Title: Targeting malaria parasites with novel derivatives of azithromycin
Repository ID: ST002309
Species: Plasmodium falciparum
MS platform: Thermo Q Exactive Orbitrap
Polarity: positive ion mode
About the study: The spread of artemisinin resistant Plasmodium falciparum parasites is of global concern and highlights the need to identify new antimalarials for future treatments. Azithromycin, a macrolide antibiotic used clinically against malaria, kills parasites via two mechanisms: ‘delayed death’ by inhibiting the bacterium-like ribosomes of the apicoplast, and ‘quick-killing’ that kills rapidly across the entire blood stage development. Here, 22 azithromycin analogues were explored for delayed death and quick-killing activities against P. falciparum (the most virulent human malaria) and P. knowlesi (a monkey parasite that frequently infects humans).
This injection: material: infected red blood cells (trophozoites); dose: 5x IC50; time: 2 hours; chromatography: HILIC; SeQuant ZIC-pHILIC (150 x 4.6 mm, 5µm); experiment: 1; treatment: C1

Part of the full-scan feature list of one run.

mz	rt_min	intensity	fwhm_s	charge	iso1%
226.101	9.49	5.3e4	12	-	-
527.886	9.49	4.1e4	24	-	-
118.123	9.49	3.4e4	17	-	-
342.265	9.51	4.5e4	12	-	-
1011.767	9.51	3.7e4	10	-	-
128.944	9.51	3.4e4	16	-	-
231.134	9.51	3.3e4	10	-	-
486.868	9.53	1.7e5	84	-	-
1116.732	9.53	3.8e4	9	-	-
212.057	9.53	3.7e4	6	-	-
340.180	9.53	3.6e4	14	-	-
844.771	9.53	3.1e4	8	-	-
360.256	9.53	3.0e4	10	-	-
392.287	9.53	2.8e4	6	-	-
160.097	9.54	3.6e4	6	-	-
246.145	9.56	1.9e5	25	-	-
717.830	9.56	4.2e4	16	-	-
748.329	9.57	4.5e4	13	-	-
172.116	9.57	4.0e4	6	-	-
592.832	9.60	6.8e4	9	-	-
195.122	9.60	6.7e4	105	-	-
226.180	9.60	4.8e4	6	-	-
1262.711	9.60	3.9e4	9	-	-
552.811	9.62	9.2e4	129	-	-
185.042	9.62	5.6e4	15	-	-
331.755	9.64	1.0e5	10	-	-
146.165	9.64	9.0e4	18	-	-
219.097	9.64	8.5e4	15	-	-
393.864	9.64	6.9e4	9	-	-
188.032	9.64	4.9e4	13	-	-
151.032	9.64	4.2e4	15	-	-
356.279	9.65	1.6e5	165	-	-
658.774	9.65	8.6e4	119	-	-
343.306	9.65	8.1e4	9	-	-
400.218	9.65	7.9e4	14	-	-
1114.757	9.65	6.3e4	20	-	-
99.091	9.65	5.7e4	5	-	-
215.095	9.65	5.5e4	5	-	-
227.152	9.65	5.5e4	51	-	-
235.921	9.65	4.6e4	16	-	-
351.273	9.65	2.9e4	9	-	-
398.884	9.65	2.6e4	10	-	-
456.351	9.67	9.0e4	38	-	-
948.770	9.67	4.8e4	15	-	-
614.810	9.67	3.9e4	13	-	-
228.098	9.68	7.6e4	5	-	-
209.102	9.68	4.9e4	9	-	-
559.857	9.68	4.2e4	8	-	-
169.950	9.68	2.5e4	21	-	-
461.162	9.70	6.4e4	7	-	-
1074.744	9.70	4.7e4	10	-	-
173.128	9.70	3.6e4	9	-	-
462.850	9.70	3.5e4	12	-	-
227.139	9.70	3.2e4	7	-	-
399.187	9.71	6.6e4	9	-	-
381.176	9.71	5.3e4	13	-	-
439.180	9.73	1.1e5	19	-	-
1125.745	9.73	5.1e4	12	-	-
969.277	9.73	4.9e4	7	-	-
167.090	9.75	1.6e5	15	-	-
118.086	9.75	1.2e5	157	-	-
188.068	9.75	8.6e4	15	-	-
189.073	9.75	7.7e4	15	-	-
462.349	9.75	7.7e4	20	-	-
294.154	9.75	5.4e4	10	-	-
250.043	9.75	5.3e4	7	-	-
738.623	9.75	4.5e4	16	-	-
255.109	9.75	3.8e4	10	-	-
417.168	9.75	3.2e4	11	-	-
349.766	9.76	1.2e5	42	-	-
99.091	9.76	6.6e4	8	-	-
979.763	9.76	5.9e4	14	-	-
286.176	9.76	5.9e4	8	-	-
592.800	9.76	4.9e4	4	-	-
570.847	9.78	1.2e5	124	-	-
990.755	9.78	9.0e4	18	-	-
643.838	9.78	7.3e4	12	-	-
199.217	9.78	6.2e4	16	-	-
617.178	9.78	5.1e4	18	-	-
182.104	9.79	1.6e5	13	-	-
268.191	9.79	9.1e4	49	-	-
413.790	9.79	6.6e4	6	-	-
550.249	9.81	7.8e4	9	-	-
88.076	9.81	6.5e4	21	-	-
239.065	9.82	1.3e5	9	-	-
158.154	9.82	7.4e4	44	-	-
703.498	9.82	6.2e4	16	-	-
561.240	9.84	1.6e5	19	2	45
236.149	9.84	1.0e5	66	-	-
464.334	9.84	7.9e4	29	-	-
239.013	9.84	7.3e4	13	-	-
393.311	9.84	5.5e4	6	-	-
251.164	9.84	5.1e4	17	-	-
240.632	9.86	1.8e5	14	2	26
181.010	9.86	5.1e4	8	-	-
131.118	9.86	4.5e4	21	-	-
498.402	9.86	2.8e4	7	-	-
549.748	9.87	1.1e5	22	-	-
138.043	9.87	1.0e5	13	-	-
100.112	9.87	9.7e4	116	-	-
295.066	9.87	6.8e4	9	-	-
1178.729	9.87	5.3e4	9	-	-
119.035	9.87	3.2e4	10	-	-
154.072	9.87	2.5e4	8	-	-
358.892	9.89	1.1e5	34	-	-
676.809	9.89	6.9e4	12	-	-
571.730	9.89	6.2e4	9	2	104
132.066	9.89	2.8e4	7	-	-
340.190	9.90	3.3e4	8	-	-
424.864	9.92	1.3e5	103	-	-
590.856	9.92	1.0e5	4	-	-
330.185	9.92	7.9e4	10	-	-
161.096	9.92	7.7e4	6	-	-
239.160	9.92	6.5e4	6	-	-
241.154	9.92	3.3e4	8	-	-
95.060	9.92	2.7e4	25	-	-
192.138	9.93	1.3e5	75	-	-
99.092	9.93	1.2e5	9	-	-
261.143	9.93	4.9e4	12	-	-
151.032	9.93	3.1e4	7	-	-
362.742	9.95	1.1e5	40	-	-
245.186	9.95	9.5e4	68	-	-
682.517	9.95	4.1e4	16	-	-
212.122	9.95	2.5e4	8	-	-
508.847	9.97	7.7e4	19	-	-
130.958	9.97	6.3e4	18	-	-
151.096	9.97	2.5e4	15	-	-
616.176	9.98	1.2e5	27	-	-
720.896	9.98	3.2e4	8	-	-
352.754	9.98	3.1e4	4	-	-
129.957	10.00	8.3e4	60	-	-
212.129	10.00	8.1e4	13	-	-
393.311	10.00	3.4e4	11	-	-
384.187	10.01	8.9e4	10	-	-
486.836	10.01	7.6e4	18	-	-
370.208	10.01	7.6e4	10	-	-
788.614	10.01	6.2e4	13	-	-
148.097	10.01	3.1e4	17	-	-
106.971	10.03	8.6e4	17	-	-
310.140	10.03	6.6e4	7	-	-
877.869	10.03	6.2e4	8	-	-
148.039	10.03	5.8e4	42	-	-
321.120	10.03	5.7e4	8	-	-
141.113	10.03	5.2e4	11	-	-
112.050	10.03	2.8e4	14	-	-
778.829	10.04	1.8e5	124	-	-
640.979	10.04	5.9e4	8	-	-
249.108	10.06	8.5e4	14	-	-
853.794	10.06	8.2e4	6	-	-
793.885	10.06	7.2e4	21	-	-
279.134	10.06	7.0e4	9	-	-
808.942	10.08	7.3e4	13	-	-
118.050	10.08	3.2e4	14	-	-
610.864	10.09	2.0e5	129	-	-
452.360	10.09	3.4e4	11	-	-
694.847	10.11	1.8e5	129	-	-
747.828	10.11	1.0e5	9	-	-
256.058	10.11	6.5e4	6	-	-
271.090	10.11	3.9e4	9	-	-
116.107	10.11	3.5e4	11	-	-
104.070	10.12	1.1e5	32	-	-
789.819	10.12	1.0e5	7	-	-
128.957	10.12	1.0e5	21	-	-
186.124	10.12	9.2e4	13	-	-
724.961	10.12	7.4e4	14	-	-
255.109	10.14	1.1e5	10	-	-
179.107	10.14	1.1e5	7	-	-
391.284	10.14	1.1e5	35	-	-
511.287	10.14	9.1e4	11	-	-
235.689	10.14	7.3e4	8	-	-
212.074	10.15	8.8e4	71	-	-
442.256	10.15	7.8e4	17	-	-
442.901	10.17	1.8e5	28	-	-
709.903	10.17	9.2e4	15	-	-
751.895	10.17	9.1e4	9	-	-
285.166	10.17	8.1e4	4	-	-
678.904	10.17	4.1e4	8	-	-
475.290	10.17	3.5e4	6	-	-
151.032	10.17	3.0e4	8	-	-
212.116	10.18	9.5e4	14	-	-
786.960	10.20	8.3e4	15	-	-
260.977	10.20	4.2e4	10	-	-
214.100	10.22	1.2e5	55	-	-
274.934	10.23	2.1e5	78	-	-
373.232	10.25	1.1e5	7	-	-
232.129	10.25	9.5e4	7	-	-
762.886	10.25	5.6e4	19	-	-
194.084	10.26	1.2e5	8	-	-
88.076	10.28	1.5e5	18	-	-
232.634	10.28	1.1e5	11	-	-
154.084	10.29	2.1e5	6	-	-
462.233	10.29	1.2e5	8	-	-
216.058	10.29	6.6e4	10	-	-
261.134	10.31	2.1e5	3	-	-
92.045	10.31	4.2e4	11	-	-
477.332	10.32	1.5e5	4	-	-
221.096	10.35	1.6e5	6	-	-
100.112	10.35	5.0e4	10	-	-
131.118	10.43	1.8e5	9	-	-
325.059	10.45	1.4e5	17	-	-
128.948	10.45	1.3e5	17	-	-
113.107	10.46	2.0e5	11	-	-
795.095	10.48	1.6e5	7	-	-
119.300	10.49	1.5e5	9	-	-
283.053	10.52	1.6e5	16	-	-
128.957	10.52	1.0e5	14	-	-
465.275	10.54	1.7e5	6	-	-
749.275	10.54	1.6e5	9	-	-
340.281	10.54	1.3e5	6	-	-
453.310	10.58	8.7e4	7	-	-
362.242	10.62	2.1e5	9	-	-
129.957	10.62	9.5e4	6	-	-
667.914	10.65	7.1e4	9	-	-
370.200	10.66	1.4e5	6	-	-
209.165	10.69	1.3e5	7	-	-
245.186	10.71	1.6e5	74	-	-
100.112	10.71	1.2e5	4	-	-
709.904	10.71	1.1e5	6	-	-
158.154	10.71	1.0e5	3	-	-
720.895	10.71	7.1e4	6	-	-
86.096	10.72	1.2e5	4	-	-
338.180	10.72	9.2e4	10	-	-
188.032	10.74	5.6e4	8	-	-
148.060	10.75	1.6e5	13	-	-
100.112	10.75	9.2e4	32	-	-
212.128	10.75	5.4e4	6	-	-
194.084	10.77	9.7e4	16	-	-
477.332	10.77	8.5e4	75	-	-
212.112	10.77	6.2e4	8	-	-
154.084	10.77	6.1e4	8	-	-
703.497	10.77	5.7e4	7	-	-
393.865	10.77	5.7e4	5	-	-
161.096	10.77	5.2e4	8	-	-
475.361	10.77	3.2e4	71	-	-
250.119	10.79	5.5e4	12	-	-
423.314	10.79	4.7e4	21	-	-
212.175	10.79	2.7e4	7	-	-
86.096	10.80	1.4e5	8	-	-
616.176	10.80	1.1e5	56	-	-
676.808	10.80	8.6e4	5	-	-
300.204	10.80	7.2e4	9	-	-
462.349	10.80	5.7e4	7	-	-
452.359	10.80	5.2e4	11	-	-
236.149	10.80	5.1e4	7	-	-
780.801	10.80	4.6e4	7	-	-
801.311	10.80	4.5e4	11	-	-
187.069	10.80	4.5e4	8	-	-
778.829	10.82	1.9e5	160	-	-
144.982	10.82	1.1e5	162	-	-
464.334	10.82	1.0e5	15	-	-
186.124	10.83	7.4e4	11	-	-
212.061	10.83	5.2e4	12	-	-
216.058	10.83	4.5e4	6	-	-
172.133	10.83	3.9e4	19	-	-
788.615	10.83	3.3e4	15	-	-
362.742	10.85	1.6e5	67	-	-
114.091	10.85	6.1e4	20	-	-
373.233	10.86	1.1e5	81	-	-
453.277	10.86	6.3e4	13	-	-
227.152	10.86	6.2e4	11	-	-
1158.723	10.86	3.8e4	9	-	-
442.901	10.88	1.7e5	69	-	-
352.754	10.88	6.0e4	10	-	-
250.161	10.88	3.8e4	5	-	-
508.847	10.90	9.8e4	41	-	-
916.294	10.90	4.5e4	9	-	-
1209.731	10.90	3.8e4	10	-	-
317.171	10.91	7.4e4	39	-	-
250.188	10.91	4.8e4	13	-	-
684.481	10.91	4.8e4	9	-	-
617.179	10.91	4.5e4	18	-	-
199.217	10.91	3.6e4	19	-	-
424.864	10.93	1.6e5	59	-	-
363.300	10.93	8.4e4	50	-	-
463.219	10.93	7.8e4	9	-	-
801.814	10.93	6.2e4	15	-	-
195.065	10.93	5.9e4	7	-	-
398.884	10.93	5.5e4	10	-	-
319.169	10.93	5.2e4	8	-	-
453.292	10.93	4.3e4	13	-	-
633.850	10.93	4.1e4	9	-	-
996.769	10.93	3.8e4	10	-	-
748.329	10.93	3.8e4	17	-	-
862.812	10.94	1.0e5	91	-	-
738.811	10.94	1.0e5	125	-	-
717.831	10.94	6.2e4	4	-	-
1083.754	10.94	5.8e4	12	-	-
760.583	10.94	5.4e4	13	-	-
453.409	10.94	5.2e4	17	-	-
927.285	10.94	4.9e4	17	-	-
358.892	10.96	1.4e5	50	-	-
298.151	10.96	8.4e4	14	-	-
592.831	10.96	5.5e4	40	-	-
843.804	10.96	5.2e4	6	-	-
393.311	10.96	4.0e4	10	-	-
217.068	10.97	6.3e4	23	-	-
559.856	10.97	5.7e4	23	-	-
1074.737	10.97	5.4e4	14	-	-
675.338	10.97	4.4e4	13	-	-
928.758	10.97	4.1e4	8	-	-
192.598	10.99	1.6e5	11	-	-
289.660	10.99	9.5e4	20	-	-
208.939	10.99	7.2e4	27	-	-
428.151	10.99	6.9e4	20	-	-
340.225	10.99	6.2e4	11	-	-
530.829	10.99	4.6e4	14	-	-
832.813	10.99	4.5e4	6	-	-
622.352	10.99	4.2e4	9	-	-
329.005	10.99	4.2e4	11	-	-
275.913	10.99	3.5e4	20	-	-
322.187	11.01	7.8e4	13	-	-
228.117	11.01	5.6e4	22	-	-
507.243	11.01	5.4e4	17	-	-
614.809	11.01	5.3e4	8	-	-
212.112	11.01	5.3e4	10	-	-
169.950	11.01	3.8e4	34	-	-
779.831	11.01	3.4e4	15	-	-
277.730	11.01	3.4e4	10	-	-
406.170	11.02	1.2e5	18	-	-
130.159	11.02	5.7e4	7	-	-
1032.752	11.02	5.3e4	15	-	-
698.790	11.02	4.7e4	5	-	-
450.134	11.02	3.8e4	11	-	-
1200.718	11.02	3.7e4	6	-	-
360.255	11.02	3.6e4	19	-	-
486.868	11.04	2.0e5	77	-	-
906.774	11.04	6.8e4	45	-	-
213.178	11.04	3.8e4	15	-	-
946.793	11.05	1.3e5	81	-	-
1178.730	11.05	7.9e4	20	-	-
128.963	11.05	4.5e4	5	-	-
832.312	11.05	4.0e4	9	-	-
114.055	11.05	3.7e4	13	-	-
1167.741	11.05	3.6e4	20	-	-
896.283	11.05	3.4e4	10	-	-
636.793	11.05	3.1e4	29	-	-
161.091	11.07	9.0e4	16	-	-
340.302	11.07	7.0e4	14	-	-
537.788	11.07	6.6e4	12	2	54
215.094	11.07	5.6e4	10	-	-
212.130	11.07	5.1e4	11	-	-
759.319	11.07	4.9e4	19	-	-
190.107	11.07	4.5e4	9	-	-
449.705	11.07	4.2e4	13	-	-
475.873	11.07	4.1e4	20	-	-
183.074	11.07	3.8e4	9	-	-
654.829	11.09	1.6e5	97	-	-
552.811	11.09	1.2e5	84	-	-
227.199	11.09	4.7e4	19	-	-
132.066	11.09	4.3e4	20	-	-
296.051	11.09	4.2e4	8	-	-
177.055	11.09	3.6e4	10	-	-
674.837	11.10	1.7e5	139	-	-
926.786	11.10	1.7e5	116	-	-
1030.776	11.10	1.1e5	78	-	-
438.713	11.10	9.6e4	12	2	51
359.228	11.10	4.8e4	11	-	-
1158.722	11.10	4.3e4	15	-	-
340.190	11.10	4.0e4	7	-	-
199.169	11.10	3.9e4	9	-	-
151.032	11.10	3.9e4	6	-	-
664.349	11.10	3.8e4	14	-	-
517.866	11.10	3.8e4	7	-	-
435.855	11.10	3.8e4	18	-	-
212.122	11.10	3.4e4	9	-	-
499.826	11.10	2.6e4	11	-	-
151.062	11.12	9.0e4	13	-	-
590.856	11.12	8.5e4	16	-	-
462.350	11.12	6.2e4	13	-	-
191.103	11.12	5.5e4	14	-	-
1125.748	11.12	5.0e4	9	-	-
948.768	11.12	4.6e4	8	-	-
294.677	11.12	3.4e4	14	-	-
215.129	11.12	2.9e4	9	-	-
341.885	11.12	2.8e4	8	-	-
811.801	11.15	9.8e4	8	-	-
592.801	11.15	6.1e4	11	-	-
130.958	11.15	5.5e4	12	-	-
885.293	11.15	4.4e4	16	-	-
319.904	11.15	4.2e4	5	-	-
340.315	11.15	3.5e4	4	-	-
133.032	11.17	1.4e5	14	-	-
152.054	11.17	7.2e4	12	-	-
185.042	11.17	5.8e4	13	-	-
104.053	11.17	5.0e4	7	-	-
1095.744	11.17	4.8e4	16	-	-
221.114	11.17	4.8e4	6	-	-
418.172	11.17	4.5e4	6	-	-
231.185	11.17	4.4e4	7	-	-
958.283	11.17	3.8e4	31	-	-
486.837	11.18	7.7e4	34	-	-
106.971	11.20	8.8e4	42	-	-
1273.700	11.20	4.6e4	6	-	-
128.944	11.20	4.4e4	10	-	-
698.791	11.20	3.7e4	12	-	-
738.623	11.20	3.7e4	19	-	-
116.107	11.20	3.2e4	25	-	-
188.128	11.20	3.0e4	8	-	-
1231.710	11.20	2.8e4	8	-	-
128.070	11.21	1.2e5	18	-	-
